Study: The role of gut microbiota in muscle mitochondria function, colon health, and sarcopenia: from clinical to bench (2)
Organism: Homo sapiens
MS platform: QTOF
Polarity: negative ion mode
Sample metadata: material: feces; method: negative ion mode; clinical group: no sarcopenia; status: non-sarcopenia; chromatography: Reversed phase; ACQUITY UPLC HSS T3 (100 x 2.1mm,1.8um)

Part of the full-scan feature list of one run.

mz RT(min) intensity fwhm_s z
369.924 1.15 5.7e2 2 -
201.889 1.16 3.9e2 4 -
165.913 1.17 4.7e2 5 -
287.995 1.17 3.9e2 3 -
245.114 1.18 9.4e2 7 -
173.081 1.18 4.3e2 5 -
173.962 1.18 2.8e2 3 -
123.902 1.19 3.9e2 4 -
174.077 1.19 3.7e2 5 -
146.938 1.19 2.6e2 3 -
250.037 1.19 9.0e2 3 -
220.991 1.19 7.6e2 3 -
290.929 1.19 4.9e2 2 -
130.943 1.19 4.1e2 3 -
254.951 1.19 3.8e2 4 -
292.924 1.19 3.7e2 4 -
412.060 1.20 6.7e2 2 -
131.035 1.20 6.1e2 9 -
245.035 1.20 5.6e2 3 -
215.064 1.20 5.2e2 2 -
212.090 1.20 4.5e2 4 -
222.991 1.22 8.0e2 8 -
87.045 1.22 5.7e2 9 -
173.045 1.22 3.5e2 3 -
231.098 1.23 5.0e2 2 -
955.968 1.23 2.7e2 2 -
265.078 1.24 9.9e2 3 -
296.007 1.24 8.4e2 3 -
219.012 1.24 3.6e2 5 -
158.847 1.24 3.4e2 8 -
194.968 1.24 3.1e2 4 -
206.022 1.24 8.6e2 5 -
271.923 1.24 8.6e2 4 -
147.977 1.24 5.4e2 2 -
99.009 1.24 5.1e2 12 -
251.988 1.24 4.9e2 4 -
249.903 1.24 4.6e2 4 -
243.913 1.24 3.0e2 2 -
221.987 1.25 7.3e2 7 -
210.940 1.25 5.6e2 5 -
243.881 1.25 4.3e2 3 -
272.928 1.25 4.2e2 4 -
241.884 1.26 6.6e2 4 -
175.972 1.26 5.8e2 3 -
120.038 1.26 5.6e2 4 -
277.860 1.26 5.5e2 3 -
279.858 1.26 4.5e2 5 -
164.057 1.26 3.7e2 3 -
246.911 1.27 3.8e2 3 -
293.997 1.27 3.1e2 3 -
176.032 1.28 4.9e2 8 -
292.139 1.28 4.8e2 9 -
119.036 1.28 3.3e2 6 -
254.070 1.29 1.1e3 3 -
287.076 1.29 3.3e2 5 -
359.123 1.29 3.0e2 2 -
135.031 1.29 1.1e3 4 -
303.049 1.29 6.2e2 3 -
330.068 1.29 6.0e2 4 -
215.103 1.29 3.9e2 3 -
259.816 1.29 3.9e2 15 -
178.834 1.30 9.6e2 117 -
150.042 1.30 6.6e2 3 -
232.083 1.31 7.5e2 4 -
229.902 1.31 3.6e2 2 -
271.928 1.32 6.0e2 3 -
165.042 1.34 6.0e2 4 -
151.887 1.34 4.9e2 50 -
393.892 1.34 3.5e2 9 -
318.061 1.34 3.2e2 2 -
129.056 1.34 4.4e2 14 -
273.928 1.34 3.2e2 4 -
173.045 1.34 3.1e2 2 -
186.884 1.34 3.0e2 5 -
235.954 1.35 4.6e2 5 -
59.015 1.35 3.8e2 6 -
139.872 1.35 2.9e2 4 -
195.770 1.36 3.6e2 4 -
178.951 1.36 2.8e2 6 -
271.913 1.37 7.4e2 6 -
204.981 1.37 4.4e2 6 -
198.907 1.37 2.8e2 2 -
87.010 1.38 3.5e2 5 -
210.900 1.39 6.0e2 30 -
85.030 1.39 4.4e2 6 -
232.875 1.39 2.4e2 3 -
227.904 1.40 9.5e2 14 -
229.902 1.41 4.0e2 5 -
189.858 1.42 3.1e2 6 -
215.140 1.43 7.0e2 8 -
186.856 1.43 5.7e2 44 -
251.078 1.43 4.1e2 4 -
144.066 1.44 1.1e3 5 -
115.040 1.44 5.6e2 9 -
124.891 1.44 3.4e2 12 -
159.066 1.45 4.6e2 5 -
201.836 1.45 3.3e2 7 -
202.072 1.47 9.1e2 6 -
259.816 1.47 3.5e2 4 -
196.048 1.48 8.5e2 6 -
495.168 1.49 4.5e2 4 -
185.876 1.49 4.0e2 19 -
180.830 1.49 2.5e2 3 -
227.931 1.49 3.3e2 17 -
166.911 1.49 3.2e2 4 -
193.816 1.53 4.7e2 30 -
167.909 1.53 4.4e2 45 -
955.969 1.53 2.6e2 4 -
230.050 1.54 4.2e2 6 -
393.893 1.54 2.5e2 10 -
214.879 1.54 2.5e2 8 -
217.883 1.54 9.7e2 6 -
239.931 1.54 7.6e2 5 -
202.860 1.54 3.8e2 4 -
198.907 1.54 3.5e2 20 -
251.863 1.55 7.7e2 4 -
200.863 1.55 6.8e2 5 -
275.908 1.55 5.4e2 6 -
167.882 1.55 4.3e2 33 -
255.859 1.55 4.0e2 7 -
254.949 1.55 3.8e2 26 -
241.927 1.55 2.9e2 3 -
201.025 1.55 2.8e2 6 -
253.861 1.56 7.5e2 5 -
147.067 1.56 3.2e2 4 -
182.897 1.56 3.2e2 2 -
211.072 1.57 3.5e2 4 -
188.093 1.58 5.4e2 5 -
277.905 1.58 4.6e2 4 -
181.839 1.58 4.1e2 29 -
59.015 1.59 3.8e2 14 -
277.085 1.59 3.2e2 5 -
254.856 1.59 2.9e2 5 -
283.068 1.59 2.7e2 2 -
223.848 1.60 9.3e2 30 -
245.867 1.60 3.5e2 25 -
217.119 1.61 3.3e2 5 -
514.890 1.61 3.2e2 3 -
197.033 1.62 5.8e2 5 -
267.940 1.62 3.1e2 4 -
115.041 1.63 3.0e2 3 -
217.859 1.64 3.5e2 11 -
186.883 1.64 4.0e2 17 -
173.082 1.66 8.7e2 4 -
196.073 1.66 5.8e2 6 -
222.952 1.67 5.8e2 28 -
195.933 1.67 5.0e2 28 -
124.891 1.67 4.4e2 20 -
173.962 1.68 3.0e2 5 -
244.130 1.68 4.7e2 10 -
162.805 1.68 4.0e2 5 -
177.023 1.68 3.6e2 3 -
119.037 1.69 4.1e2 13 -
215.104 1.69 2.8e2 2 -
130.943 1.70 6.1e2 81 -
180.830 1.70 3.5e2 3 -
139.872 1.71 3.2e2 8 -
134.047 1.71 3.0e2 3 -
291.988 1.72 6.2e2 53 -
176.837 1.73 1.1e3 147 -
187.108 1.73 7.8e2 6 -
201.124 1.73 4.7e2 4 -
571.128 1.73 3.4e2 2 -
87.046 1.73 9.5e2 5 -
217.119 1.73 3.9e2 5 -
243.917 1.74 1.1e3 4 -
279.895 1.74 6.8e2 3 -
231.135 1.74 6.4e2 6 -
145.862 1.74 4.7e2 105 -
199.059 1.74 4.2e2 3 -
237.005 1.74 3.7e2 2 -
290.010 1.74 3.4e2 3 -
277.897 1.75 7.6e2 4 -
183.878 1.75 2.8e2 3 -
115.040 1.76 6.5e2 5 -
267.936 1.76 5.6e2 5 -
185.876 1.76 4.3e2 15 -
611.135 1.76 4.2e2 3 -
187.862 1.79 6.9e2 32 -
393.892 1.79 3.0e2 5 -
214.880 1.79 2.7e2 3 -
227.931 1.79 2.6e2 2 -
103.055 1.80 9.3e2 4 -
337.025 1.80 5.8e2 4 -
123.902 1.80 4.4e2 7 -
289.943 1.80 4.0e2 2 -
216.908 1.80 3.3e2 2 -
285.947 1.80 3.2e2 3 -
257.819 1.81 1.0e3 16 -
254.975 1.81 1.0e3 4 -
222.030 1.81 9.9e2 4 -
249.049 1.81 9.9e2 4 -
480.029 1.81 8.3e2 3 -
300.991 1.81 6.6e2 4 -
324.913 1.81 6.1e2 3 -
351.132 1.81 6.0e2 3 -
246.075 1.81 5.9e2 5 -
472.056 1.81 5.2e2 3 -
288.936 1.81 4.6e2 2 -
384.076 1.81 3.2e2 2 -
147.946 1.81 2.4e2 3 -
279.019 1.82 6.0e2 5 -
326.910 1.82 5.6e2 3 -
315.956 1.82 4.6e2 4 -
149.917 1.82 4.2e2 55 -
173.962 1.82 3.5e2 4 -
325.035 1.83 4.0e2 3 -
305.910 1.83 3.4e2 3 -
360.006 1.83 3.3e2 3 -
316.963 1.83 3.2e2 2 -
322.060 1.83 4.4e2 4 -
303.913 1.83 4.1e2 3 -
572.113 1.84 5.8e2 3 -
146.938 1.84 3.6e2 9 -
181.938 1.84 3.0e2 6 -
165.043 1.85 9.0e2 4 -
201.835 1.85 3.2e2 4 -
175.062 1.85 2.9e2 3 -
259.816 1.86 3.9e2 14 -
981.015 1.87 3.6e2 66 -
277.059 1.88 7.2e2 3 -
365.947 1.88 5.5e2 2 -
173.082 1.88 4.6e2 5 -
59.015 1.88 3.7e2 12 -
241.920 1.88 4.9e2 5 -
201.124 1.88 4.3e2 3 -
167.882 1.89 3.4e2 16 -
222.830 1.92 7.1e2 165 -
595.140 1.93 6.2e2 2 -
214.880 1.93 3.6e2 21 -
396.126 1.94 9.0e2 3 -
201.889 1.95 1.0e3 91 -
173.045 1.95 4.4e2 4 -
201.025 1.95 3.0e2 3 -
165.913 1.96 9.8e2 69 -
243.898 1.96 8.2e2 74 -
160.812 1.97 3.8e2 3 -
227.931 1.97 3.7e2 8 -
216.908 1.97 2.7e2 3 -
245.895 1.98 5.9e2 50 -
151.887 1.98 3.4e2 5 -
245.114 1.98 8.9e2 4 -
119.947 1.99 3.6e2 68 -
254.949 2.00 4.1e2 52 -
267.942 2.00 3.8e2 6 -
229.155 2.01 9.6e2 4 -
225.087 2.02 4.6e2 3 -
119.037 2.03 3.1e2 4 -
124.891 2.03 3.1e2 3 -
115.041 2.04 4.0e2 20 -
146.083 2.06 5.6e2 2 -
333.076 2.06 4.8e2 3 -
206.996 2.08 9.8e2 4 -
184.885 2.08 5.9e2 104 -
210.900 2.09 4.8e2 57 -
346.161 2.09 4.4e2 3 -
166.911 2.10 2.9e2 4 -
227.931 2.11 3.4e2 9 -
151.887 2.11 3.3e2 9 -
955.968 2.11 2.6e2 3 -
227.103 2.12 4.6e2 3 -
186.883 2.12 3.8e2 29 -
245.114 2.13 9.2e2 3 -
181.839 2.14 4.7e2 84 -
373.172 2.15 3.5e2 2 -
316.151 2.17 4.0e2 6 -
121.923 2.17 3.4e2 18 -
97.960 2.17 2.9e2 6 -
117.056 2.18 9.6e2 6 -
201.025 2.18 2.5e2 4 -
168.887 2.19 9.1e2 75 -
216.909 2.19 2.6e2 4 -
331.096 2.20 5.9e2 3 -
216.088 2.20 3.7e2 3 -
217.860 2.20 3.1e2 16 -
93.035 2.21 6.7e2 4 -
150.056 2.21 4.6e2 4 -
354.887 2.21 3.6e2 2 -
189.077 2.21 3.6e2 2 -
124.891 2.23 3.4e2 25 -
393.893 2.24 3.3e2 23 -
232.975 2.26 5.0e2 75 -
206.046 2.27 6.5e2 3 -
160.040 2.27 1.1e3 3 -
193.816 2.27 4.0e2 38 -
194.956 2.27 3.7e2 6 -
955.968 2.27 3.4e2 5 -
227.140 2.28 3.1e2 6 -
215.905 2.28 3.1e2 5 -
189.858 2.29 4.6e2 85 -
139.872 2.29 3.4e2 6 -
158.082 2.30 3.4e2 3 -
177.845 2.31 9.2e2 75 -
186.883 2.32 3.8e2 6 -
119.037 2.32 3.1e2 13 -
185.875 2.32 4.4e2 64 -
316.150 2.32 3.5e2 3 -
167.909 2.34 4.4e2 17 -
265.155 2.35 9.7e2 4 -
310.140 2.35 5.1e2 3 -
207.107 2.35 4.5e2 2 -
216.909 2.35 3.1e2 10 -
146.939 2.35 2.3e2 2 -
293.114 2.36 6.6e2 4 -
514.891 2.36 2.8e2 10 -
388.172 2.37 6.0e2 3 -
374.157 2.37 3.3e2 2 -
116.050 2.37 5.1e2 3 -
267.941 2.37 2.9e2 4 -
272.060 2.39 5.3e2 3 -
203.886 2.40 6.6e2 100 -
229.155 2.40 6.5e2 3 -
330.166 2.40 4.7e2 3 -
137.025 2.40 3.0e2 6 -
145.051 2.41 1.0e3 5 -
149.918 2.41 3.4e2 11 -
279.098 2.42 6.6e2 3 -
150.056 2.43 3.9e2 3 -
214.880 2.43 3.9e2 15 -
97.961 2.43 3.8e2 17 -
181.007 2.43 3.3e2 2 -
197.766 2.44 4.7e2 4 -
981.016 2.44 3.8e2 100 -
255.936 2.44 3.7e2 27 -
101.061 2.46 3.7e2 4 -
246.992 2.47 4.3e2 7 -
166.866 2.47 3.5e2 17 -
247.108 2.47 7.5e2 3 -
173.082 2.47 3.5e2 11 -
99.045 2.48 8.9e2 3 -
245.866 2.48 3.0e2 4 -
85.066 2.50 2.8e2 4 -
227.930 2.50 2.7e2 4 -
267.941 2.50 2.5e2 3 -
622.193 2.53 4.7e2 4 -
144.045 2.54 7.7e2 4 -
158.082 2.54 6.8e2 7 -
188.035 2.54 6.0e2 3 -
190.054 2.55 5.2e2 3 -
165.020 2.56 5.2e2 3 -
157.051 2.58 7.2e2 2 -
121.923 2.59 3.1e2 9 -
189.076 2.60 3.4e2 2 -
186.883 2.61 3.7e2 27 -
243.171 2.62 8.1e2 4 -
243.916 2.62 3.2e2 2 -
258.043 2.62 3.9e2 2 -
97.960 2.62 3.4e2 10 -
168.914 2.62 2.5e2 5 -
214.880 2.63 3.6e2 25 -
103.921 2.66 8.2e2 101 -
232.119 2.67 5.1e2 2 -
119.947 2.67 4.6e2 31 -
149.917 2.67 3.3e2 5 -
203.832 2.67 2.9e2 4 -
179.841 2.68 9.6e2 74 -
257.139 2.68 8.8e2 3 -
272.060 2.68 7.3e2 3 -
350.069 2.69 6.1e2 2 -
955.968 2.69 3.2e2 15 -
293.124 2.70 6.2e2 4 -
194.956 2.70 3.6e2 17 -
130.944 2.71 3.1e2 9 -
170.884 2.72 6.6e2 38 -
169.077 2.72 4.4e2 3 -
255.232 2.72 3.6e2 5 -
514.892 2.72 2.5e2 3 -
168.914 2.72 2.5e2 3 -
141.017 2.73 8.4e2 27 -
166.865 2.73 2.7e2 8 -
256.046 2.76 3.2e2 2 -
264.087 2.77 5.7e2 3 -
136.017 2.77 5.1e2 2 -
227.904 2.77 3.5e2 22 -
266.103 2.77 6.0e2 2 -
335.925 2.77 3.5e2 2 -
255.159 2.77 2.7e2 2 -
299.149 2.78 1.1e3 3 -
364.085 2.78 9.6e2 2 -
95.051 2.78 5.7e2 2 -
343.889 2.79 1.1e3 3 -
161.082 2.79 4.2e2 2 -
301.000 2.79 3.5e2 2 -
198.907 2.80 4.8e2 74 -
160.040 2.80 4.0e2 5 -
203.032 2.80 3.1e2 2 -
162.804 2.80 2.7e2 2 -
343.199 2.81 3.6e2 3 -
301.165 2.82 6.6e2 2 -
119.037 2.82 3.6e2 6 -
115.040 2.85 2.5e2 3 -
243.172 2.86 8.7e2 4 -
138.056 2.86 7.4e2 2 -
358.197 2.86 3.6e2 3 -
213.076 2.86 3.4e2 2 -
245.895 2.86 5.8e2 14 -
253.108 2.86 4.4e2 3 -
254.949 2.86 3.8e2 16 -
227.931 2.86 2.1e2 4 -
187.098 2.87 5.0e2 45 -
